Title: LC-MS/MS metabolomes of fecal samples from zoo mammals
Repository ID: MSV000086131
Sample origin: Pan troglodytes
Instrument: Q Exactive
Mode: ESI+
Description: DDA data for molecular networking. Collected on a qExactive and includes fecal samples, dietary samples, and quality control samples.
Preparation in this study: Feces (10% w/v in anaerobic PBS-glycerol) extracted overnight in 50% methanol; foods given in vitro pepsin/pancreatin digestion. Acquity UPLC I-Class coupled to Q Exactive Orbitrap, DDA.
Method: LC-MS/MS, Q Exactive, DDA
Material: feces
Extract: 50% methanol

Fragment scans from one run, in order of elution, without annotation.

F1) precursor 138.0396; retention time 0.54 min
133.035 | 100 / 84.960 | 73
56.965 | 44 / 115.024 | 36
102.970 | 10 / 100.024 | 7
90.948 | 7 / 103.024 | 7
84.081 | 6 / 67.054 | 3
102.022 | 3 / 55.935 | 3
97.991 | 3 / 81.070 | 3
109.065 | 3 / 128.951 | 3
101.025 | 3 / 95.085 | 2
138.043 | 2

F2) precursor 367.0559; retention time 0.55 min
292.977 | 100 / 270.995 | 45
291.981 | 39 / 320.973 | 37
275.047 | 35 / 247.015 | 27
90.977 | 19 / 223.004 | 11
319.975 | 9 / 338.981 | 8
204.993 | 8 / 225.001 | 8
269.999 | 7 / 265.026 | 7
310.988 | 6 / 245.183 | 5
58.078 | 4

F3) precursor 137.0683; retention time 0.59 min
104.992 | 100 / 137.069 | 58
62.982 | 51 / 96.922 | 9
88.997 | 6 / 79.055 | 4
56.992 | 3

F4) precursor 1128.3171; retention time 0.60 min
112.896 | 100 / 114.893 | 39
96.922 | 25 / 98.919 | 10
272.794 | 7 / 286.772 | 7
288.769 | 6 / 274.793 | 3
388.711 | 2 / 290.766 | 2
270.796 | 2 / 390.709 | 2
386.713 | 2 / 448.668 | 2

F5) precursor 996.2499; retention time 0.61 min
112.896 | 100 / 114.893 | 64
96.922 | 39 / 98.919 | 21
116.891 | 8 / 487.414 | 7
370.667 | 6 / 711.135 | 6
276.791 | 6 / 465.316 | 5
476.702 | 5 / 339.276 | 5
411.430 | 5

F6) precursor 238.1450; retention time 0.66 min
177.992 | 100 / 163.977 | 19
151.977 | 17 / 149.961 | 15
164.985 | 11 / 145.966 | 9
125.961 | 9 / 90.948 | 8
107.950 | 8 / 208.003 | 7
179.971 | 6 / 131.950 | 6
189.992 | 6 / 133.966 | 5
165.992 | 5 / 72.937 | 5
195.002 | 5 / 104.992 | 4
167.994 | 4 / 89.940 | 4
135.946 | 3 / 180.904 | 3
108.958 | 3 / 178.994 | 3
105.935 | 3 / 147.982 | 3
181.988 | 3 / 136.953 | 2

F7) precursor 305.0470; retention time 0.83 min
213.000 | 100 / 231.000 | 51
133.035 | 12 / 113.060 | 8
151.044 | 3 / 205.038 | 3
143.118 | 3 / 95.085 | 2

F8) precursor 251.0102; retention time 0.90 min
176.974 | 100 / 202.990 | 20
251.011 | 20 / 223.049 | 19
160.980 | 17 / 205.038 | 16
175.977 | 14 / 158.964 | 13
128.954 | 9 / 164.985 | 6
95.086 | 6 / 146.964 | 3
81.070 | 3 / 142.969 | 3
201.993 | 3 / 233.001 | 3
195.102 | 2 / 131.001 | 2
59.050 | 2

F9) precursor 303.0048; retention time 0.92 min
303.008 | 100 / 205.038 | 92
223.049 | 82 / 229.019 | 68
149.012 | 11 / 255.034 | 7
246.065 | 3 / 174.975 | 3
199.008 | 3 / 211.055 | 3
211.008 | 3 / 209.059 | 3
131.002 | 3 / 228.023 | 2
116.071 | 2 / 221.010 | 2
285.002 | 2

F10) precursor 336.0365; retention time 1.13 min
206.995 | 100 / 177.992 | 18
217.003 | 17 / 164.985 | 12
213.932 | 8 / 157.990 | 8
244.951 | 4 / 163.976 | 3
189.993 | 3 / 238.013 | 3
230.011 | 3 / 231.990 | 3
131.974 | 2 / 243.990 | 2
231.942 | 2 / 208.003 | 2

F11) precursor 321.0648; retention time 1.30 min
229.018 | 100 / 246.979 | 69
228.968 | 41 / 199.008 | 19
211.008 | 16 / 149.012 | 9
269.994 | 3 / 228.023 | 3
131.002 | 3 / 154.982 | 2

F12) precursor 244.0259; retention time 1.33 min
221.011 | 100 / 203.000 | 17
164.985 | 10 / 158.981 | 4
244.026 | 4 / 202.970 | 3
214.939 | 2 / 198.112 | 2
218.995 | 2 / 146.974 | 2

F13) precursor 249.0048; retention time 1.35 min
221.011 | 100 / 174.976 | 26
203.000 | 9 / 164.985 | 9
200.991 | 7 / 249.007 | 6
149.012 | 5 / 158.981 | 4
244.026 | 4 / 231.002 | 4
150.055 | 3 / 218.994 | 3
98.984 | 3

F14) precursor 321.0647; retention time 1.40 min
229.018 | 100 / 221.010 | 58
246.979 | 41 / 228.968 | 25
199.008 | 17 / 211.008 | 16
164.984 | 6 / 203.000 | 6
228.022 | 3 / 247.029 | 3
209.060 | 3 / 149.012 | 3
247.075 | 2 / 191.023 | 2

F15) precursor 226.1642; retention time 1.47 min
184.948 | 100 / 197.013 | 27
164.984 | 25 / 208.058 | 19
166.058 | 12 / 143.919 | 12
116.070 | 11 / 118.962 | 11
152.987 | 11 / 207.055 | 11
170.997 | 7 / 209.012 | 6
154.937 | 6 / 223.075 | 5
110.071 | 5 / 58.065 | 4
179.002 | 4 / 84.044 | 4
156.076 | 4 / 166.937 | 4
128.922 | 4 / 71.050 | 4
136.972 | 4 / 180.065 | 4
121.065 | 3 / 57.070 | 3
123.081 | 3 / 93.070 | 3

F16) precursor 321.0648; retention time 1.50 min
229.018 | 100 / 246.979 | 32
221.011 | 29 / 228.968 | 23
199.008 | 16 / 211.008 | 13
149.012 | 6 / 191.022 | 6
247.075 | 6 / 209.060 | 6
154.982 | 3 / 172.993 | 3
202.038 | 2 / 184.029 | 2
164.984 | 2

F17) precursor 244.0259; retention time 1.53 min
221.010 | 100 / 164.985 | 15
203.000 | 14 / 244.026 | 3
146.974 | 3 / 158.981 | 2
128.964 | 2 / 198.111 | 2

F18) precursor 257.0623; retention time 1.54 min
257.063 | 100 / 221.010 | 59
229.005 | 55 / 238.977 | 23
210.994 | 12 / 172.978 | 10
180.984 | 5 / 57.070 | 5
239.052 | 4 / 124.957 | 3
203.000 | 3 / 81.070 | 3
233.000 | 3 / 69.070 | 2
78.082 | 2

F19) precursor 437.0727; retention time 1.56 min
221.011 | 100 / 401.052 | 28
203.000 | 14 / 357.062 | 7
221.086 | 6 / 419.063 | 6
244.027 | 4 / 164.984 | 4

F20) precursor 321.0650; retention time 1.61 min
229.019 | 100 / 246.979 | 26
228.968 | 19 / 211.008 | 15
199.008 | 12 / 228.022 | 3
154.982 | 3 / 149.012 | 2

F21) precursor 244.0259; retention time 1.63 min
221.011 | 100 / 164.984 | 17
203.000 | 15 / 191.000 | 5
244.026 | 4 / 158.981 | 4
146.974 | 3 / 202.970 | 3
112.050 | 2 / 134.974 | 2
116.963 | 2

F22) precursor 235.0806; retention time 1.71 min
164.984 | 100 / 192.979 | 53
148.990 | 34 / 175.996 | 15
165.986 | 13 / 193.930 | 13
211.939 | 13 / 193.982 | 10
179.107 | 9 / 153.055 | 7
81.070 | 4 / 149.012 | 4
146.974 | 4 / 86.096 | 4
148.076 | 3 / 149.992 | 3
141.018 | 3 / 199.060 | 3
116.963 | 3 / 57.070 | 3
134.974 | 3 / 194.080 | 3
173.039 | 3 / 204.009 | 3
95.013 | 3 / 159.982 | 3
188.925 | 2 / 189.044 | 2

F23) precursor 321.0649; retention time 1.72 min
229.019 | 100 / 246.979 | 48
228.968 | 32 / 211.007 | 18
199.008 | 15 / 257.061 | 9
149.012 | 8 / 228.023 | 3
173.129 | 3 / 172.993 | 3
239.049 | 2 / 154.982 | 2

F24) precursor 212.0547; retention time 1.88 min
212.055 | 100 / 184.060 | 92
146.974 | 75 / 169.990 | 70
164.984 | 19 / 170.992 | 10
188.001 | 6 / 147.976 | 6
111.984 | 5 / 147.945 | 4
88.968 | 4 / 129.935 | 4
149.012 | 4 / 113.964 | 4
70.958 | 3 / 156.065 | 3
135.023 | 3 / 119.036 | 3
171.063 | 3 / 165.987 | 3
129.995 | 3 / 175.043 | 2

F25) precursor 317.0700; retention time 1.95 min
243.034 | 100 / 317.070 | 42
237.064 | 32 / 219.054 | 26
187.008 | 7 / 217.194 | 4
72.081 | 4 / 130.050 | 4
84.081 | 4 / 157.133 | 4
133.061 | 4 / 225.024 | 3
215.990 | 3 / 151.039 | 3
155.081 | 3 / 128.071 | 3
163.027 | 3 / 144.947 | 3
118.086 | 3 / 105.874 | 3

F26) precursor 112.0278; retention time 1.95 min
84.015 | 100 / 93.020 | 86
75.010 | 17 / 56.965 | 16
90.015 | 5 / 57.034 | 3
99.020 | 2 / 74.975 | 2
70.942 | 2

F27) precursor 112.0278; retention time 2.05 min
84.015 | 100 / 93.020 | 89
75.010 | 18 / 56.965 | 17
90.015 | 5 / 70.942 | 3
57.034 | 3 / 112.028 | 3
99.020 | 3 / 75.044 | 2

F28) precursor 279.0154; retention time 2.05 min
164.985 | 100 / 204.979 | 37
149.023 | 36 / 146.027 | 33
230.995 | 26 / 214.053 | 24
261.005 | 20 / 279.016 | 18
222.990 | 12 / 159.982 | 12
242.995 | 7 / 163.976 | 7
149.012 | 5 / 57.070 | 5
215.000 | 4 / 215.056 | 4
81.070 | 4 / 229.987 | 3
146.973 | 3 / 113.148 | 3

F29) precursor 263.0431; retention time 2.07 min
189.007 | 100 / 244.100 | 85
207.017 | 45 / 263.044 | 34
164.985 | 31 / 245.033 | 17
170.996 | 17 / 245.103 | 14
149.012 | 14 / 212.022 | 5
95.086 | 5 / 57.070 | 4
67.054 | 4 / 146.973 | 4
217.097 | 4 / 144.048 | 4
171.014 | 4 / 224.050 | 3
244.028 | 3 / 131.118 | 3
59.946 | 3 / 60.040 | 3

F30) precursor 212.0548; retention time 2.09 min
212.055 | 100 / 184.060 | 99
146.974 | 56 / 169.990 | 54
164.984 | 12 / 170.993 | 8
147.945 | 8 / 129.934 | 5
147.977 | 5 / 188.000 | 5
111.984 | 4 / 156.065 | 3
152.071 | 3 / 149.012 | 3
113.964 | 3 / 166.085 | 3
70.958 | 3 / 88.969 | 2
135.023 | 2

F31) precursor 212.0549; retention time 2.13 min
149.940 | 100 / 131.930 | 60
149.012 | 22 / 131.001 | 13
172.956 | 9 / 112.991 | 5
167.951 | 5 / 90.903 | 5
167.023 | 5 / 185.064 | 4
141.000 | 3 / 168.114 | 3
196.097 | 2 / 56.965 | 2
173.039 | 2

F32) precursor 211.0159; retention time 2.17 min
169.990 | 100 / 146.974 | 87
164.984 | 25 / 135.023 | 9
136.027 | 8 / 188.000 | 8
174.042 | 7 / 113.964 | 6
111.984 | 6 / 88.968 | 4
123.023 | 3 / 153.033 | 3
175.044 | 3 / 154.037 | 3
70.958 | 2 / 137.027 | 2

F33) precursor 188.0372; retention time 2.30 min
188.037 | 100 / 164.984 | 66
113.964 | 12 / 116.963 | 11
146.974 | 8 / 134.974 | 7
131.974 | 5 / 90.948 | 3
72.937 | 3 / 169.990 | 3
157.990 | 2 / 144.958 | 2
170.027 | 2

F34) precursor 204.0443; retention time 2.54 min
163.018 | 100 / 181.029 | 48
145.008 | 35 / 186.149 | 8
151.018 | 8 / 121.958 | 8
133.007 | 5 / 145.065 | 4
168.138 | 4 / 86.096 | 4
162.031 | 4 / 81.001 | 3
139.982 | 3 / 186.112 | 2

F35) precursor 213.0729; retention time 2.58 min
149.012 | 100 / 213.073 | 56
131.002 | 53 / 149.940 | 30
167.023 | 21 / 131.930 | 18
166.050 | 17 / 170.045 | 15
112.991 | 14 / 152.034 | 8
56.965 | 7 / 147.945 | 5
172.029 | 5 / 148.969 | 4
130.933 | 4 / 138.055 | 4
167.053 | 3 / 189.034 | 3
184.061 | 3 / 100.991 | 3
129.934 | 3 / 148.944 | 3
194.081 | 2 / 172.957 | 2

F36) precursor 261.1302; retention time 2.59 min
261.131 | 100 / 199.081 | 18
243.071 | 12 / 205.056 | 11
187.045 | 5 / 86.096 | 4
217.092 | 4 / 225.060 | 4
149.012 | 3 / 133.035 | 2
187.082 | 2 / 223.049 | 2
186.986 | 2 / 161.066 | 2
213.061 | 2 / 187.028 | 2
231.071 | 2 / 214.144 | 1
84.081 | 1 / 132.102 | 1
169.071 | 1 / 85.065 | 1
181.072 | 1 / 196.132 | 1
143.055 | 1 / 168.975 | 1
140.071 | 1 / 131.002 | 1

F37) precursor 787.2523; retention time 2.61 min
657.228 | 100 / 577.261 | 91
445.217 | 37 / 639.217 | 28
507.178 | 6 / 583.280 | 4
136.061 | 3 / 525.187 | 3
292.194 | 3 / 299.297 | 3
81.098 | 3

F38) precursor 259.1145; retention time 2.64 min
259.115 | 100 / 149.012 | 25
223.049 | 14 / 184.988 | 13
166.978 | 9 / 167.022 | 6
131.002 | 6 / 177.007 | 3
143.058 | 3 / 86.096 | 3
129.054 | 2 / 202.998 | 1
212.128 | 1 / 172.028 | 1
109.148 | 1 / 251.280 | 1
134.078 | 1 / 169.045 | 1
99.099 | 1 / 79.055 | 1

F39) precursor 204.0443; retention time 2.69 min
163.018 | 100 / 181.029 | 45
145.008 | 38 / 151.018 | 9
145.065 | 9 / 121.958 | 9
133.007 | 5 / 162.031 | 4
139.982 | 3 / 97.007 | 3
186.033 | 2 / 124.112 | 2

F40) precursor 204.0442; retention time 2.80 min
163.018 | 100 / 181.029 | 41
145.008 | 33 / 151.018 | 10
121.958 | 8 / 133.008 | 5
162.030 | 3 / 139.982 | 3
186.034 | 3 / 97.008 | 3
125.002 | 2

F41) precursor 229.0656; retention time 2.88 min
164.984 | 100 / 209.060 | 98
199.008 | 66 / 154.982 | 36
188.000 | 34 / 211.042 | 26
193.032 | 25 / 113.964 | 23
211.008 | 19 / 172.992 | 18
155.029 | 17 / 173.039 | 13
180.997 | 13 / 196.020 | 13
131.974 | 11 / 151.021 | 10
135.023 | 10 / 142.982 | 8
205.987 | 8 / 116.963 | 7
210.112 | 7 / 134.974 | 7
168.998 | 6 / 153.034 | 5
157.990 | 4 / 146.974 | 3
191.049 | 3 / 125.019 | 3

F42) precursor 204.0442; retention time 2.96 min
163.018 | 100 / 181.029 | 45
145.008 | 37 / 151.018 | 11
121.958 | 10 / 133.008 | 5
139.982 | 3 / 186.035 | 3
86.096 | 2 / 162.031 | 2
81.000 | 2 / 97.007 | 2
143.118 | 2

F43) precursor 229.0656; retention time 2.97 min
209.060 | 100 / 164.985 | 81
199.008 | 47 / 154.982 | 35
188.000 | 28 / 211.008 | 18
113.964 | 17 / 155.029 | 15
173.039 | 13 / 172.992 | 13
180.997 | 12 / 135.023 | 10
131.974 | 9 / 205.988 | 7
142.982 | 6 / 153.034 | 6
116.964 | 5 / 134.974 | 5
168.997 | 4 / 125.019 | 4
191.050 | 3 / 157.990 | 3

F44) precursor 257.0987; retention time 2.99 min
257.100 | 100 / 113.071 | 6
228.123 | 5 / 86.097 | 4
69.070 | 4 / 168.102 | 4
171.023 | 3 / 166.086 | 3
142.178 | 3 / 122.064 | 3
75.033 | 2

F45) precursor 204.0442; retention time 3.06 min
163.018 | 100 / 181.029 | 43
145.007 | 33 / 121.958 | 11
151.018 | 7 / 162.031 | 4
133.008 | 4 / 139.982 | 3
97.008 | 3 / 204.044 | 2
186.033 | 2

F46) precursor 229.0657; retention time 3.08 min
209.060 | 100 / 164.984 | 95
199.008 | 56 / 154.982 | 31
188.000 | 29 / 113.964 | 22
211.008 | 17 / 155.030 | 16
173.039 | 15 / 172.992 | 13
135.023 | 12 / 180.997 | 11
205.988 | 9 / 116.963 | 8
131.974 | 7 / 205.065 | 7
168.997 | 6 / 142.982 | 6
153.035 | 6 / 115.087 | 5
134.974 | 4 / 125.019 | 4
191.049 | 4 / 196.009 | 3
146.974 | 3 / 100.051 | 3
157.989 | 3

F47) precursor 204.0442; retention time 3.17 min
163.018 | 100 / 181.029 | 45
145.008 | 35 / 121.958 | 13
151.018 | 8 / 133.008 | 5
139.982 | 3 / 162.031 | 3
186.034 | 3 / 97.007 | 2

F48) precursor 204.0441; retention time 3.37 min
163.018 | 100 / 181.029 | 44
145.008 | 34 / 121.958 | 15
151.018 | 8 / 133.007 | 4
139.982 | 4 / 186.034 | 3
162.031 | 3 / 97.008 | 2
125.002 | 2 / 204.044 | 2

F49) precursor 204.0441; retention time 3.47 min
163.018 | 100 / 181.029 | 43
145.007 | 35 / 121.958 | 12
151.018 | 10 / 133.007 | 6
139.982 | 4 / 145.032 | 4
162.058 | 3 / 186.034 | 3
97.008 | 2 / 125.002 | 2

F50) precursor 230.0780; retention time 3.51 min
230.079 | 100 / 164.984 | 12
209.060 | 11 / 199.008 | 5
188.000 | 3 / 154.981 | 3
113.963 | 2 / 210.063 | 2
155.029 | 2 / 135.023 | 2
115.086 | 2 / 173.039 | 1
200.009 | 1 / 172.992 | 1
131.974 | 1 / 116.963 | 1
165.986 | 1 / 134.974 | 1
153.034 | 1 / 180.997 | 1
155.107 | 1

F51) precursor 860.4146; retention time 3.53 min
290.080 | 100 / 387.133 | 78
359.138 | 28 / 211.143 | 24
183.149 | 24 / 70.065 | 18
176.037 | 16 / 272.070 | 16
500.217 | 11 / 454.210 | 10
472.223 | 10 / 455.193 | 9
341.128 | 7 / 482.205 | 6
175.053 | 6 / 212.102 | 6
86.096 | 3 / 483.190 | 3
342.113 | 2 / 370.108 | 2
